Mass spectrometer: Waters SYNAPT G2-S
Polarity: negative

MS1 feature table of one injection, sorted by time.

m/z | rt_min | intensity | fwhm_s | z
323.189 | 8.24 | 5.4e2 | 20 | -
183.012 | 8.24 | 3.1e2 | 43 | -
441.251 | 8.32 | 7.4e2 | 16 | -
394.892 | 8.32 | 3.5e2 | 49 | -
251.131 | 8.32 | 3.0e2 | 23 | -
187.096 | 8.32 | 1.8e2 | 49 | -
315.253 | 8.38 | 1.3e3 | 16 | -
118.933 | 8.38 | 2.0e2 | 28 | -
437.220 | 8.46 | 1.9e2 | 23 | -
295.137 | 8.51 | 6.0e2 | 41 | -
485.277 | 8.51 | 5.9e2 | 16 | -
102.934 | 8.51 | 2.6e2 | 64 | -
192.929 | 8.59 | 3.9e2 | 157 | -
398.871 | 8.59 | 2.6e2 | 36 | -
311.222 | 8.59 | 1.2e2 | 25 | -
573.178 | 8.71 | 2.2e3 | 23 | -
265.147 | 8.71 | 2.1e3 | 129 | 1
233.155 | 8.71 | 8.8e2 | 20 | -
474.107 | 8.71 | 2.3e2 | 43 | -
306.918 | 8.71 | 2.1e2 | 44 | -
462.873 | 8.71 | 1.7e2 | 33 | -
112.051 | 8.71 | 1.2e2 | 28 | -
240.911 | 8.79 | 3.4e2 | 72 | -
312.170 | 8.79 | 2.0e2 | 28 | -
343.248 | 8.84 | 1.3e3 | 23 | -
315.254 | 8.84 | 1.2e3 | 23 | -
171.947 | 8.84 | 3.0e2 | 71 | -
351.220 | 8.84 | 1.6e2 | 28 | -
269.211 | 8.92 | 5.3e2 | 25 | -
102.949 | 8.92 | 4.0e2 | 120 | -
279.161 | 8.98 | 3.4e2 | 16 | -
489.279 | 8.98 | 2.6e2 | 16 | -
396.891 | 9.06 | 5.9e2 | 91 | -
295.226 | 9.06 | 4.7e2 | 28 | -
474.283 | 9.06 | 3.2e2 | 40 | -
172.992 | 9.06 | 3.1e2 | 84 | -
464.877 | 9.06 | 2.1e2 | 43 | -
338.860 | 9.06 | 1.5e2 | 25 | -
330.898 | 9.12 | 3.0e2 | 56 | -
398.884 | 9.12 | 2.8e2 | 49 | -
349.206 | 9.12 | 2.4e2 | 20 | -
505.043 | 9.12 | 1.7e2 | 44 | -
264.161 | 9.17 | 9.3e2 | 12 | -
299.095 | 9.17 | 8.6e2 | 25 | -
271.227 | 9.17 | 6.1e2 | 88 | -
283.228 | 9.17 | 3.7e2 | 36 | -
473.281 | 9.25 | 8.8e2 | 48 | -
328.903 | 9.25 | 5.0e2 | 64 | -
309.146 | 9.31 | 1.6e3 | 16 | -
250.840 | 9.31 | 3.2e2 | 41 | -
321.209 | 9.31 | 3.2e2 | 112 | -
406.120 | 9.31 | 1.8e2 | 28 | -
297.243 | 9.39 | 1.9e3 | 20 | -
326.903 | 9.39 | 1.1e3 | 63 | -
146.939 | 9.39 | 7.7e2 | 53 | -
294.831 | 9.39 | 4.1e2 | 43 | -
614.823 | 9.39 | 3.3e2 | 53 | -
260.916 | 9.39 | 2.7e2 | 100 | -
534.841 | 9.39 | 2.7e2 | 48 | -
243.062 | 9.39 | 2.6e2 | 56 | -
762.760 | 9.39 | 2.0e2 | 28 | -
322.826 | 9.39 | 1.9e2 | 32 | -
330.878 | 9.39 | 1.7e2 | 48 | -
258.916 | 9.45 | 9.0e2 | 49 | -
150.916 | 9.45 | 7.1e2 | 92 | -
193.035 | 9.45 | 6.6e2 | 28 | -
309.174 | 9.45 | 4.1e2 | 84 | -
180.899 | 9.45 | 3.4e2 | 48 | -
187.942 | 9.45 | 2.9e2 | 56 | -
128.960 | 9.45 | 2.6e2 | 32 | -
136.910 | 9.45 | 1.8e2 | 20 | -
477.196 | 9.45 | 1.8e2 | 28 | -
194.906 | 9.53 | 2.1e3 | 169 | -
102.957 | 9.53 | 1.4e3 | 104 | -
190.929 | 9.53 | 1.2e3 | 65 | -
114.934 | 9.53 | 7.9e2 | 52 | -
195.906 | 9.53 | 5.3e2 | 53 | -
285.243 | 9.53 | 4.0e2 | 45 | -
195.052 | 9.53 | 3.5e2 | 40 | -
181.072 | 9.53 | 3.4e2 | 92 | -
212.003 | 9.53 | 3.4e2 | 48 | -
662.830 | 9.53 | 3.2e2 | 76 | -
462.877 | 9.53 | 3.1e2 | 63 | -
240.910 | 9.53 | 2.6e2 | 60 | -
107.051 | 9.53 | 1.9e2 | 35 | -
430.805 | 9.53 | 1.9e2 | 33 | -
191.057 | 9.53 | 1.6e2 | 52 | -
117.929 | 9.59 | 1.9e3 | 172 | -
394.889 | 9.59 | 1.1e3 | 48 | -
216.853 | 9.59 | 1.0e3 | 45 | -
358.845 | 9.59 | 7.3e2 | 69 | -
256.846 | 9.59 | 6.4e2 | 41 | -
473.107 | 9.59 | 6.1e2 | 56 | -
478.846 | 9.59 | 5.9e2 | 52 | -
176.895 | 9.59 | 3.2e2 | 92 | -
834.751 | 9.59 | 3.0e2 | 53 | -
436.783 | 9.59 | 2.3e2 | 20 | -
196.869 | 9.59 | 2.2e2 | 63 | -
778.729 | 9.59 | 1.9e2 | 56 | -
181.975 | 9.59 | 1.7e2 | 36 | -
431.191 | 9.64 | 1.6e3 | 52 | 1
327.253 | 9.64 | 1.3e3 | 15 | -
395.242 | 9.64 | 8.9e2 | 41 | -
410.860 | 9.64 | 8.6e2 | 48 | -
494.820 | 9.64 | 6.5e2 | 61 | -
562.809 | 9.64 | 5.7e2 | 68 | -
254.925 | 9.64 | 4.0e2 | 25 | -
442.892 | 9.64 | 3.8e2 | 107 | -
154.947 | 9.64 | 3.7e2 | 52 | -
626.779 | 9.64 | 3.4e2 | 33 | -
300.809 | 9.64 | 2.5e2 | 48 | -
378.275 | 9.64 | 1.9e2 | 17 | -
530.864 | 9.64 | 1.9e2 | 28 | -
700.779 | 9.64 | 1.6e2 | 28 | -
510.881 | 9.72 | 6.0e2 | 25 | -
646.766 | 9.72 | 4.5e2 | 64 | -
165.041 | 9.72 | 4.1e2 | 76 | -
698.782 | 9.72 | 4.0e2 | 56 | -
656.881 | 9.72 | 3.7e2 | 48 | -
135.895 | 9.72 | 3.6e2 | 81 | -
546.834 | 9.72 | 3.5e2 | 60 | -
750.796 | 9.72 | 2.7e2 | 40 | -
688.752 | 9.72 | 2.5e2 | 43 | -
316.781 | 9.72 | 2.3e2 | 36 | -
228.902 | 9.72 | 1.8e2 | 28 | -
338.761 | 9.72 | 1.7e2 | 36 | -
274.885 | 9.78 | 1.9e3 | 64 | 1
206.898 | 9.78 | 1.0e3 | 80 | -
118.927 | 9.78 | 6.7e2 | 40 | -
688.829 | 9.78 | 6.3e2 | 76 | -
620.848 | 9.78 | 6.0e2 | 32 | -
290.858 | 9.78 | 4.5e2 | 33 | -
199.851 | 9.78 | 4.4e2 | 43 | -
374.817 | 9.78 | 4.1e2 | 48 | -
704.806 | 9.78 | 3.9e2 | 33 | -
264.856 | 9.78 | 3.4e2 | 61 | -
142.996 | 9.78 | 3.1e2 | 56 | -
694.773 | 9.78 | 2.8e2 | 28 | -
416.802 | 9.78 | 2.0e2 | 51 | -
392.875 | 9.78 | 1.8e2 | 40 | -
342.872 | 9.86 | 1.5e3 | 64 | -
377.271 | 9.86 | 6.5e2 | 56 | -
128.929 | 9.86 | 5.0e2 | 79 | -
308.914 | 9.86 | 4.5e2 | 56 | -
510.794 | 9.86 | 4.4e2 | 64 | -
630.793 | 9.86 | 3.6e2 | 71 | -
730.725 | 9.86 | 2.9e2 | 28 | -
222.872 | 9.86 | 2.8e2 | 28 | -
552.780 | 9.86 | 2.3e2 | 61 | -
584.813 | 9.86 | 1.7e2 | 44 | -
426.832 | 9.92 | 7.1e2 | 56 | -
782.739 | 9.92 | 3.7e2 | 104 | -
798.714 | 9.92 | 3.7e2 | 76 | -
179.055 | 9.92 | 3.6e2 | 97 | -
526.761 | 9.92 | 2.9e2 | 40 | -
194.046 | 9.92 | 2.1e2 | 64 | -
554.861 | 9.92 | 2.0e2 | 28 | -
306.823 | 10.00 | 9.4e2 | 51 | 1
222.841 | 10.00 | 7.5e2 | 73 | -
756.813 | 10.00 | 6.1e2 | 36 | -
407.187 | 10.00 | 4.6e2 | 72 | -
594.840 | 10.00 | 4.6e2 | 88 | -
714.749 | 10.00 | 4.5e2 | 16 | -
442.805 | 10.00 | 4.2e2 | 44 | -
312.836 | 10.00 | 3.7e2 | 36 | -
239.836 | 10.00 | 3.7e2 | 76 | -
374.809 | 10.00 | 3.6e2 | 43 | -
730.817 | 10.00 | 3.2e2 | 40 | -
184.916 | 10.00 | 3.1e2 | 64 | -
341.194 | 10.00 | 3.1e2 | 28 | -
406.846 | 10.00 | 2.7e2 | 36 | -
728.725 | 10.00 | 2.2e2 | 28 | -
328.809 | 10.00 | 2.1e2 | 56 | -
298.887 | 10.00 | 2.0e2 | 40 | -
790.688 | 10.00 | 1.7e2 | 53 | -
340.203 | 10.05 | 1.4e3 | 72 | 1
238.835 | 10.05 | 1.1e3 | 68 | -
136.892 | 10.05 | 1.0e3 | 92 | -
104.954 | 10.05 | 5.9e2 | 92 | -
250.146 | 10.05 | 3.7e2 | 36 | -
244.976 | 10.05 | 3.6e2 | 76 | -
191.020 | 10.05 | 3.0e2 | 93 | -
254.810 | 10.05 | 2.8e2 | 33 | -
198.864 | 10.05 | 2.7e2 | 61 | -
386.937 | 10.05 | 1.6e2 | 32 | -
200.859 | 10.11 | 1.7e3 | 79 | -
500.838 | 10.11 | 5.2e2 | 20 | -
201.860 | 10.11 | 4.8e2 | 36 | -
740.841 | 10.11 | 4.1e2 | 60 | -
187.098 | 10.11 | 3.1e2 | 43 | -
766.767 | 10.11 | 3.0e2 | 28 | -
814.684 | 10.11 | 2.6e2 | 136 | -
128.036 | 10.11 | 2.4e2 | 64 | -
321.209 | 10.11 | 2.0e2 | 23 | -
780.735 | 10.11 | 1.9e2 | 33 | -
831.744 | 10.11 | 1.6e2 | 41 | -
195.052 | 10.11 | 1.3e2 | 20 | -
102.932 | 10.19 | 3.9e2 | 59 | -
390.785 | 10.19 | 3.2e2 | 64 | -
225.955 | 10.19 | 2.9e2 | 64 | -
118.932 | 10.19 | 2.6e2 | 21 | -
223.842 | 10.19 | 2.3e2 | 53 | -
381.174 | 10.25 | 1.4e3 | 20 | -
183.014 | 10.25 | 4.1e2 | 51 | -
746.776 | 10.25 | 2.2e2 | 16 | -
101.934 | 10.33 | 8.4e2 | 120 | -
510.788 | 10.33 | 4.2e2 | 64 | -
562.803 | 10.33 | 4.0e2 | 61 | -
238.815 | 10.33 | 3.6e2 | 40 | -
183.007 | 10.33 | 3.1e2 | 28 | -
746.703 | 10.33 | 3.0e2 | 53 | -
405.119 | 10.33 | 2.4e2 | 44 | -
460.865 | 10.33 | 2.0e2 | 36 | -
542.821 | 10.38 | 5.1e2 | 20 | -
578.781 | 10.38 | 3.8e2 | 68 | -
280.899 | 10.38 | 3.7e2 | 64 | -
341.196 | 10.38 | 3.2e2 | 23 | -
846.711 | 10.38 | 2.7e2 | 44 | -
606.868 | 10.38 | 2.0e2 | 23 | -
578.868 | 10.38 | 1.7e2 | 25 | -
296.871 | 10.38 | 1.6e2 | 56 | -
569.833 | 10.38 | 1.6e2 | 23 | -
568.821 | 10.46 | 5.1e2 | 41 | -
187.008 | 10.46 | 3.6e2 | 20 | -
392.878 | 10.46 | 2.5e2 | 33 | -
237.944 | 10.46 | 2.5e2 | 28 | -
774.796 | 10.46 | 2.4e2 | 36 | -
307.194 | 10.52 | 1.1e3 | 40 | 1
141.924 | 10.52 | 3.8e2 | 95 | -
762.764 | 10.52 | 3.6e2 | 28 | -
652.779 | 10.52 | 3.5e2 | 36 | -
824.809 | 10.52 | 3.4e2 | 64 | -
584.790 | 10.52 | 1.9e2 | 56 | -
401.914 | 10.52 | 1.9e2 | 20 | -
296.891 | 10.52 | 1.8e2 | 31 | -
484.791 | 10.52 | 1.4e2 | 28 | -
212.911 | 10.58 | 5.4e2 | 115 | -
672.853 | 10.58 | 5.3e2 | 33 | -
317.951 | 10.58 | 4.4e2 | 168 | -
740.844 | 10.58 | 3.7e2 | 41 | -
307.160 | 10.58 | 3.0e2 | 23 | -
348.884 | 10.58 | 3.0e2 | 48 | -
748.783 | 10.58 | 2.8e2 | 28 | -
668.765 | 10.58 | 2.7e2 | 43 | -
726.726 | 10.58 | 2.1e2 | 48 | -
796.704 | 10.58 | 2.0e2 | 28 | -
560.800 | 10.58 | 2.0e2 | 48 | -
842.723 | 10.58 | 1.5e2 | 31 | -
146.926 | 10.58 | 1.3e2 | 31 | -
720.779 | 10.66 | 6.2e2 | 28 | -
145.929 | 10.66 | 3.1e2 | 28 | -
292.986 | 10.66 | 2.2e2 | 72 | -
111.009 | 10.66 | 2.2e2 | 52 | -
814.780 | 10.66 | 2.2e2 | 52 | -
730.810 | 10.66 | 2.0e2 | 67 | -
469.899 | 10.66 | 1.9e2 | 48 | -
730.731 | 10.66 | 1.5e2 | 33 | -
678.801 | 10.71 | 4.2e2 | 104 | -
334.919 | 10.71 | 3.5e2 | 51 | -
538.882 | 10.71 | 2.5e2 | 51 | -
600.780 | 10.71 | 2.3e2 | 23 | -
502.839 | 10.71 | 2.0e2 | 28 | -
766.767 | 10.71 | 1.7e2 | 72 | -
264.966 | 10.71 | 1.7e2 | 64 | -
337.205 | 10.79 | 1.2e3 | 35 | -
134.866 | 10.79 | 2.3e2 | 21 | -
360.971 | 10.79 | 2.0e2 | 35 | -
263.960 | 10.79 | 1.8e2 | 87 | -
134.061 | 10.85 | 3.4e2 | 24 | -
672.860 | 10.93 | 3.6e2 | 36 | -
846.724 | 10.93 | 2.8e2 | 71 | -
209.079 | 10.93 | 2.8e2 | 44 | -
176.896 | 10.93 | 2.3e2 | 20 | -
848.715 | 10.93 | 2.1e2 | 36 | -
195.050 | 10.93 | 1.6e2 | 48 | -
333.135 | 10.99 | 7.1e2 | 31 | -
418.878 | 10.99 | 3.2e2 | 52 | -
172.941 | 10.99 | 2.0e2 | 88 | -
840.778 | 11.04 | 5.7e2 | 59 | -
246.036 | 11.04 | 2.3e2 | 41 | -
358.848 | 11.04 | 2.3e2 | 41 | -
537.888 | 11.04 | 2.0e2 | 33 | -
738.757 | 11.04 | 2.0e2 | 36 | -
638.813 | 11.12 | 2.8e2 | 59 | -
594.753 | 11.12 | 2.4e2 | 56 | -
142.928 | 11.12 | 2.3e2 | 24 | -
473.106 | 11.12 | 1.8e2 | 61 | -
706.802 | 11.18 | 3.3e2 | 28 | -
396.889 | 11.18 | 1.7e2 | 24 | -
606.870 | 11.18 | 1.7e2 | 99 | -
578.870 | 11.18 | 1.6e2 | 24 | -
365.140 | 11.26 | 4.5e2 | 28 | -
448.834 | 11.26 | 2.7e2 | 56 | -
816.692 | 11.26 | 2.6e2 | 72 | -
125.929 | 11.26 | 2.5e2 | 159 | -
492.813 | 11.26 | 2.2e2 | 41 | -
327.126 | 11.26 | 1.3e2 | 33 | -
780.727 | 11.32 | 2.9e2 | 28 | -
401.916 | 11.32 | 2.3e2 | 44 | -
600.770 | 11.32 | 1.7e2 | 44 | -
442.889 | 11.39 | 4.6e2 | 20 | -
710.745 | 11.39 | 2.8e2 | 140 | -
778.735 | 11.39 | 2.7e2 | 76 | -
364.858 | 11.39 | 1.9e2 | 36 | -
764.805 | 11.39 | 1.8e2 | 76 | -
628.791 | 11.39 | 1.6e2 | 23 | -
191.056 | 11.39 | 1.6e2 | 39 | -
197.991 | 11.45 | 2.6e2 | 48 | -
816.770 | 11.45 | 2.1e2 | 39 | -
827.739 | 11.45 | 1.4e2 | 23 | -
237.036 | 11.45 | 1.2e2 | 28 | -
246.038 | 11.51 | 4.4e2 | 39 | -
173.083 | 11.51 | 2.2e2 | 56 | -
798.799 | 11.51 | 2.2e2 | 56 | -
642.764 | 11.51 | 2.1e2 | 36 | -
318.951 | 11.51 | 1.7e2 | 24 | -
119.035 | 11.59 | 2.4e2 | 92 | -
832.755 | 11.59 | 2.3e2 | 44 | -
626.779 | 11.59 | 2.3e2 | 39 | -
265.937 | 11.59 | 2.1e2 | 31 | -
187.022 | 11.59 | 1.4e2 | 41 | -
266.934 | 11.64 | 2.7e2 | 140 | -
128.035 | 11.64 | 2.6e2 | 48 | -
776.765 | 11.64 | 1.5e2 | 36 | -
311.200 | 11.64 | 1.3e2 | 16 | -
271.064 | 11.72 | 4.3e2 | 69 | -
220.955 | 11.72 | 4.0e2 | 215 | -
722.774 | 11.72 | 2.7e2 | 59 | -
341.003 | 11.72 | 1.9e2 | 31 | -
802.717 | 11.72 | 1.8e2 | 28 | -
705.813 | 11.72 | 1.8e2 | 28 | -
848.721 | 11.78 | 3.0e2 | 64 | -
600.777 | 11.78 | 2.5e2 | 35 | -
628.782 | 11.78 | 2.3e2 | 87 | -
348.883 | 11.78 | 1.5e2 | 33 | -
209.080 | 11.86 | 4.9e2 | 20 | -
764.753 | 11.86 | 2.5e2 | 31 | -
798.712 | 11.86 | 2.1e2 | 67 | -
644.763 | 11.86 | 2.1e2 | 23 | -
748.783 | 11.92 | 2.5e2 | 52 | -
736.759 | 11.92 | 2.5e2 | 20 | -
528.847 | 11.92 | 2.1e2 | 20 | -
265.951 | 11.92 | 1.9e2 | 39 | -
275.027 | 11.92 | 1.8e2 | 48 | -
841.784 | 11.92 | 1.6e2 | 33 | -
168.031 | 11.92 | 1.1e2 | 48 | -
298.154 | 11.97 | 5.8e2 | 36 | -
392.877 | 11.97 | 3.2e2 | 31 | -
537.888 | 11.97 | 2.3e2 | 16 | -
224.999 | 11.97 | 2.2e2 | 112 | -
584.810 | 11.97 | 1.9e2 | 23 | -
485.873 | 11.97 | 1.7e2 | 36 | -
834.749 | 11.97 | 1.2e2 | 52 | -
142.926 | 12.05 | 2.3e2 | 48 | -
233.154 | 12.05 | 2.1e2 | 67 | -
616.753 | 12.05 | 1.6e2 | 44 | -
325.186 | 12.11 | 4.6e2 | 76 | -
654.791 | 12.11 | 3.2e2 | 16 | -
528.852 | 12.11 | 2.7e2 | 40 | -
839.735 | 12.11 | 2.0e2 | 36 | -
196.024 | 12.19 | 4.8e2 | 95 | -
736.748 | 12.19 | 4.8e2 | 59 | -
121.030 | 12.19 | 3.5e2 | 36 | -
832.744 | 12.19 | 3.0e2 | 103 | -
578.868 | 12.19 | 2.7e2 | 31 | -
407.188 | 12.19 | 2.0e2 | 56 | -
311.200 | 12.19 | 1.2e2 | 44 | -
492.809 | 12.19 | 1.2e2 | 35 | -
842.772 | 12.25 | 2.4e2 | 88 | -
612.807 | 12.25 | 2.2e2 | 43 | -
294.181 | 12.25 | 2.2e2 | 99 | -
353.199 | 12.25 | 2.1e2 | 61 | -
844.755 | 12.25 | 1.4e2 | 36 | -
834.765 | 12.25 | 1.4e2 | 36 | -
138.020 | 12.32 | 4.1e2 | 91 | -
830.757 | 12.32 | 3.8e2 | 33 | -
637.823 | 12.32 | 2.9e2 | 61 | -
309.171 | 12.32 | 2.8e2 | 31 | -
201.858 | 12.32 | 2.4e2 | 31 | -
826.805 | 12.32 | 2.3e2 | 52 | -
195.063 | 12.32 | 1.9e2 | 40 | -
178.051 | 12.38 | 1.3e3 | 280 | -
406.852 | 12.38 | 3.5e2 | 176 | -
278.971 | 12.38 | 2.9e2 | 51 | -
337.205 | 12.38 | 1.4e2 | 28 | -
239.067 | 12.44 | 3.4e2 | 36 | -
486.875 | 12.44 | 3.2e2 | 59 | -
840.765 | 12.44 | 2.8e2 | 56 | -
386.936 | 12.44 | 2.1e2 | 33 | -
722.775 | 12.52 | 3.6e2 | 43 | -
236.960 | 12.52 | 2.6e2 | 136 | -
841.796 | 12.52 | 1.8e2 | 40 | -
381.231 | 12.57 | 7.5e2 | 33 | -
820.710 | 12.57 | 3.8e2 | 96 | -
814.771 | 12.57 | 3.2e2 | 36 | -
401.913 | 12.57 | 2.9e2 | 56 | -
773.795 | 12.57 | 2.7e2 | 40 | -
684.741 | 12.57 | 2.5e2 | 84 | -
356.160 | 12.57 | 2.4e2 | 36 | -
167.032 | 12.57 | 2.3e2 | 76 | -
